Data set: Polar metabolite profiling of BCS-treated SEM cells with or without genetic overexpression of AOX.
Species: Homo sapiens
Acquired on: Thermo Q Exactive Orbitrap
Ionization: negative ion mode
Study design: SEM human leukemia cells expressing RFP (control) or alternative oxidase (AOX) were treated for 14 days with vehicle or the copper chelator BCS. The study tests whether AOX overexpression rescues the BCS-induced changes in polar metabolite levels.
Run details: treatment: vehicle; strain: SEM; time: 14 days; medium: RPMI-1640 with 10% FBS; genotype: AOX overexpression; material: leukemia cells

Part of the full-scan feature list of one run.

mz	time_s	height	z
144.945	708	6.1e4	-
220.939	710	1.3e6	1
148.955	710	2.9e5	-
110.970	710	2.7e5	-
281.015	710	1.8e5	-
166.975	710	8.4e4	-
402.926	710	6.4e4	-
89.010	710	6.3e4	-
200.965	711	3.8e5	-
290.947	711	2.3e5	1
312.943	711	1.1e5	1
88.985	711	9.7e4	-
202.941	711	8.3e4	-
306.925	711	7.4e4	-
200.953	711	7.3e4	-
201.040	711	6.7e4	-
153.989	711	6.6e4	-
588.076	712	1.8e5	1
278.998	712	7.1e4	-
265.020	713	4.4e5	-
270.939	713	2.7e5	-
366.927	713	2.5e5	1
611.148	713	2.1e5	1
289.949	713	1.7e5	-
273.006	713	1.5e5	-
269.942	713	8.7e4	-
348.917	713	6.8e4	1
614.151	713	6.3e4	1
365.931	713	6.0e4	-
197.978	714	3.0e5	-
116.983	714	1.6e5	-
452.082	714	9.0e4	-
198.954	714	8.3e4	-
617.155	715	1.0e5	1
123.999	716	1.2e6	-
143.108	716	8.3e5	-
175.033	716	8.9e4	-
408.046	717	3.1e5	-
204.999	717	2.6e5	-
208.937	717	8.3e4	-
161.036	717	7.1e4	-
744.086	717	6.7e4	-
409.043	718	1.1e6	1
272.041	719	2.2e5	1
391.032	720	6.4e5	1
216.909	720	3.3e5	-
138.971	720	3.1e5	-
112.988	720	2.9e5	-
390.036	720	2.0e5	-
118.942	720	1.7e5	-
98.956	720	8.6e4	-
247.057	720	8.2e4	-
492.932	722	8.6e4	-
261.073	722	8.3e4	-
322.078	722	6.1e4	-
398.967	722	6.0e4	1
194.928	722	4.4e5	-
272.992	722	1.8e5	-
252.462	722	1.0e5	-
103.004	722	6.4e4	-
288.987	722	6.0e4	-
602.906	723	1.2e5	1
186.004	723	5.0e5	1
463.003	723	2.6e5	1
142.014	723	2.5e5	-
286.919	723	1.8e5	1
362.084	723	8.3e4	-
174.937	723	8.0e4	-
402.995	725	2.1e5	1
123.009	725	1.0e6	-
504.930	725	9.7e5	1
125.024	725	8.5e5	1
106.996	725	7.1e5	-
251.962	725	4.7e5	-
319.989	725	1.6e5	-
464.990	725	6.1e4	-
365.036	726	5.9e5	1
87.009	726	3.3e5	-
397.966	726	1.9e5	-
199.008	726	1.5e5	-
137.036	726	9.1e4	-
252.960	726	8.0e4	-
99.045	726	6.7e4	-
78.959	726	6.4e4	-
392.904	726	6.1e4	-
442.017	728	2.1e5	-
526.912	728	6.5e4	1
129.019	728	1.1e6	-
111.020	728	9.0e4	-
124.012	728	6.7e4	-
141.092	728	6.4e4	-
493.945	728	6.2e4	-
415.955	729	2.2e5	-
437.924	730	1.2e5	1
293.051	730	1.1e5	-
220.147	730	6.2e4	-
363.037	731	1.5e5	-
290.967	731	1.5e5	-
375.038	731	7.8e4	-
108.004	731	4.2e5	-
372.971	731	3.3e5	1
294.993	731	3.0e5	1
351.057	731	2.0e5	1
144.111	731	9.8e4	-
371.975	731	7.4e4	-
207.015	733	3.1e5	-
163.025	733	2.1e5	-
212.989	733	1.8e5	-
293.997	733	7.9e4	-
133.087	733	7.2e4	-
170.995	733	7.0e4	-
96.009	733	6.2e4	-
153.989	734	2.3e5	-
163.061	734	9.3e4	-
198.065	734	8.8e4	-
200.174	734	7.8e4	-
113.061	734	7.6e4	-
197.910	736	5.2e5	-
112.012	736	7.0e4	-
411.996	736	6.0e4	-
440.945	737	1.3e5	1
242.176	737	7.7e4	-
265.164	737	7.1e4	-
431.030	737	7.0e4	-
245.039	737	5.9e4	-
125.002	739	7.6e5	-
125.994	739	4.4e5	-
338.989	739	4.2e5	-
139.994	739	4.0e5	-
123.994	739	1.4e5	-
492.870	739	1.1e5	-
223.133	739	8.7e4	-
420.959	739	8.4e4	-
298.047	739	8.0e4	-
539.854	739	6.0e4	-
136.994	740	9.6e5	-
124.994	740	5.1e5	-
153.945	740	2.3e5	-
154.047	740	2.3e5	-
223.028	740	1.8e5	-
604.070	740	1.8e5	1
419.966	740	1.6e5	-
639.940	740	1.5e5	1
198.009	740	1.5e5	-
156.004	740	1.1e5	-
234.158	740	1.0e5	-
317.946	740	8.8e4	-
138.986	742	6.3e5	-
107.991	742	4.0e5	-
167.989	742	2.7e5	-
458.902	742	2.3e5	-
275.964	742	2.0e5	-
125.007	742	2.0e5	-
185.112	742	1.8e5	-
126.986	742	1.7e5	-
182.009	742	1.6e5	-
396.000	742	1.3e5	1
566.081	742	1.0e5	-
277.056	742	1.0e5	-
237.967	742	1.0e5	-
414.971	742	9.8e4	-
251.971	742	9.3e4	-
618.949	742	8.8e4	1
197.913	743	1.2e6	-
481.977	743	8.8e5	-
418.962	743	8.3e5	-
135.986	743	7.3e5	-
219.968	743	6.0e5	-
125.994	743	4.4e5	-
197.968	743	3.9e5	-
247.009	743	3.7e5	1
239.060	743	2.2e5	-
96.004	743	1.8e5	-
333.046	743	1.6e5	-
617.945	743	1.1e5	-
360.970	743	7.3e4	-
198.059	745	9.9e5	-
154.003	745	4.7e5	-
108.992	745	4.0e5	-
409.043	745	3.5e5	-
251.470	745	2.1e5	2
364.991	745	1.9e5	-
170.995	745	1.8e5	-
241.217	745	1.7e5	-
137.036	745	1.2e5	-
459.904	745	9.0e4	-
425.073	745	8.7e4	-
226.018	746	1.0e6	-
212.002	746	8.1e5	-
107.999	746	4.9e5	-
168.984	746	4.9e5	-
381.048	746	3.3e5	-
122.025	746	2.0e5	-
236.998	746	1.6e5	-
95.980	746	1.5e5	-
123.995	746	1.2e5	-
366.970	746	1.1e5	-
402.011	746	1.1e5	-
127.076	746	9.6e4	-
257.981	746	9.5e4	-
